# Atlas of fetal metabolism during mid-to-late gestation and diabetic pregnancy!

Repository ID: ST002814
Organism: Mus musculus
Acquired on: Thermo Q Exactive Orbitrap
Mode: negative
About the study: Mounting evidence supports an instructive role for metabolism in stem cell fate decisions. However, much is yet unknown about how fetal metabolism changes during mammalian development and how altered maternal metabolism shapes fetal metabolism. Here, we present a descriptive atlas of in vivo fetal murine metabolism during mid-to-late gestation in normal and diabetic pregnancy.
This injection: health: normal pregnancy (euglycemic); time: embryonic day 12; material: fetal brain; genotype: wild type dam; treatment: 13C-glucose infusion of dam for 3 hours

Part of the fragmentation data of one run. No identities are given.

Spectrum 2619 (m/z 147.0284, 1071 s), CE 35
61.9868, 100; 147.0273, 45; 117.8476, 22; 135.0978, 22; 87.0071, 21; 60.9914, 21; 79.0910, 20; 75.9474, 19

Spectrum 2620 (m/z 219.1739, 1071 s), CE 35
219.1740, 100; 219.2598, 1; 219.2180, 1; 219.1395, 1; 219.0974, 1

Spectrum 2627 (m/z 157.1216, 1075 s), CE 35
157.1216, 100; 90.9697, 79; 113.0593, 5; 113.0954, 3

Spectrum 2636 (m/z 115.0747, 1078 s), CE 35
115.0747, 100; 71.0122, 48; 71.0486, 8; 68.9940, 8; 71.0087, 7; 74.9922, 6; 87.0549, 4; 74.0510, 4; 72.0437, 4

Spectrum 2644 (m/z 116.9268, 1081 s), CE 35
116.9268, 100; 60.9915, 29; 73.0279, 22; 99.9240, 17; 72.9681, 12; 99.0069, 4; 100.9242, 2; 59.0123, 2; 81.9064, 2; 74.9922, 2; 71.0484, 2; 59.9945, 2; 52.0268, 2

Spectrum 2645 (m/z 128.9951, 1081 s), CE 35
128.9951, 100; 58.9923, 78; 68.9941, 68; 85.0279, 15; 92.0912, 5; 59.0125, 4; 71.0759, 4

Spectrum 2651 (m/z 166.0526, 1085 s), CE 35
166.0525, 100; 122.9658, 84; 140.9763, 43; 79.9556, 36; 60.9915, 27; 68.9941, 15; 56.9942, 8; 80.9635, 4; 96.9864, 3

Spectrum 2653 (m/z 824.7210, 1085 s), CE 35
612.7949, 100; 506.8358, 36; 767.8116, 28; 774.8047, 27; 558.0316, 27; 116.0208, 24; 207.2212, 24; 149.1226, 23; 400.8672, 23; 63.9643, 18

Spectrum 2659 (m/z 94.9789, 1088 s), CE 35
76.9684, 100; 94.9789, 81

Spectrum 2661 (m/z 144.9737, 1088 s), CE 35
56.9942, 100; 100.9839, 18; 60.9915, 15; 99.0410, 4

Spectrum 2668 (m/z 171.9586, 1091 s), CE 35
154.9457, 100; 65.9943, 70; 154.9587, 61; 93.1268, 26; 78.9073, 21

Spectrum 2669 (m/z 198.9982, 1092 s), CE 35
128.9950, 100; 68.9941, 27; 58.9923, 21; 146.9857, 13

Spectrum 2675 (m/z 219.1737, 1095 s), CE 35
219.1739, 100; 219.0855, 1; 219.2194, 1; 219.2518, 1

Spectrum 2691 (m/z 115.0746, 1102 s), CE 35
115.0746, 100; 71.0122, 60; 71.0485, 8; 59.9837, 8; 68.9940, 6; 74.9921, 5; 56.9942, 4; 74.0230, 4; 57.9004, 3

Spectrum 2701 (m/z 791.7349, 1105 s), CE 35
91.2420, 100; 677.1221, 24; 110.7108, 21; 89.0054, 20; 88.9993, 19; 58.0962, 17; 75.2719, 17

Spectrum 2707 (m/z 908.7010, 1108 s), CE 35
718.7659, 100; 886.0129, 82; 609.2152, 77; 349.0434, 71; 547.2460, 70; 146.8300, 67; 284.1638, 66; 192.9491, 60

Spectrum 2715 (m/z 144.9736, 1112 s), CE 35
56.9942, 100; 100.9839, 18; 60.9915, 13

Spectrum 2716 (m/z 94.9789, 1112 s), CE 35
76.9683, 100; 94.9789, 81

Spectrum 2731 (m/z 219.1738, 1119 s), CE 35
219.1739, 100; 60.9914, 1

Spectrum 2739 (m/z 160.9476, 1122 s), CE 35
60.9915, 100; 72.9681, 67; 116.9578, 13

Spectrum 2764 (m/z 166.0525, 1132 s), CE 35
166.0524, 100; 79.9556, 36; 122.9657, 34; 68.9941, 21; 140.9763, 20; 60.9915, 12; 56.9941, 3; 80.9634, 3

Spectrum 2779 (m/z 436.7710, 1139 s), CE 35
236.8596, 100; 72.9681, 4; 254.8705, 4

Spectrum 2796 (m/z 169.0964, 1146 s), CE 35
169.0966, 100; 125.0951, 28; 142.1220, 23; 113.1422, 10; 124.8991, 10; 67.0387, 9

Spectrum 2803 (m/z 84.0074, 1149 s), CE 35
74.8305, 100; 64.0084, 99; 75.9313, 91; 60.5636, 90; 59.2324, 90

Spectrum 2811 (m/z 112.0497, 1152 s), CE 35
112.0499, 100; 68.9940, 82; 69.0324, 8; 88.0737, 7; 61.9318, 6

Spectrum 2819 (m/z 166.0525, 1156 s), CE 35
166.0525, 100; 79.9556, 35; 68.9941, 16; 122.9657, 4; 140.9765, 3; 80.9634, 2; 60.9914, 2

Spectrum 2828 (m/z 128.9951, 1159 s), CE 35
128.9950, 100; 58.9923, 84; 68.9941, 65; 85.0276, 15; 111.0437, 4; 56.9675, 4; 54.0463, 3

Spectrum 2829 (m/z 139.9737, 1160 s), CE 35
95.9840, 100; 60.9915, 53; 72.9681, 19; 74.9920, 9; 56.9941, 9; 78.9574, 6

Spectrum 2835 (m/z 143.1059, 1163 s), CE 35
143.1059, 100; 99.9239, 5; 78.9982, 4; 99.0437, 3; 125.0583, 2; 100.0746, 2

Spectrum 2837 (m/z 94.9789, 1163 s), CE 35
76.9683, 100; 94.9789, 77

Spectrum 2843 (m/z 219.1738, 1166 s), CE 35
219.1739, 100; 60.9914, 2; 156.9114, 1

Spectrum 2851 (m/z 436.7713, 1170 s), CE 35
236.8596, 100; 254.8708, 4; 72.9680, 3

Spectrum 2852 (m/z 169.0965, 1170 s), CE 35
169.0964, 100; 125.0955, 25; 142.1214, 10; 71.0122, 7; 125.1057, 6

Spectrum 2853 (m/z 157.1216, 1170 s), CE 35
157.1216, 100; 74.9921, 57; 75.9929, 10; 113.0588, 6; 90.9696, 5; 60.9916, 3

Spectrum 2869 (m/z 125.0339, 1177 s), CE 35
125.0337, 100; 112.3034, 66; 97.7983, 63; 67.2079, 59; 73.9800, 56; 98.0225, 55; 91.3057, 54

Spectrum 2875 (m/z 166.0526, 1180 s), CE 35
166.0525, 100; 79.9556, 35; 68.9941, 14; 80.9635, 3; 122.9655, 1

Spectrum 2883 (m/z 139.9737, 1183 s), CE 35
95.9838, 100; 60.9916, 49; 72.9678, 15; 74.9921, 13; 78.9574, 11; 69.9606, 8; 56.0212, 6

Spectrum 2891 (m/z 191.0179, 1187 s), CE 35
78.9573, 100; 111.0070, 77; 87.0070, 65; 79.9675, 20

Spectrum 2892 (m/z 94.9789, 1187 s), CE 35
76.9684, 100; 94.9790, 81

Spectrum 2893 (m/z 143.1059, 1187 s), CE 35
143.1059, 100; 99.9238, 7; 78.9983, 4; 99.0433, 3
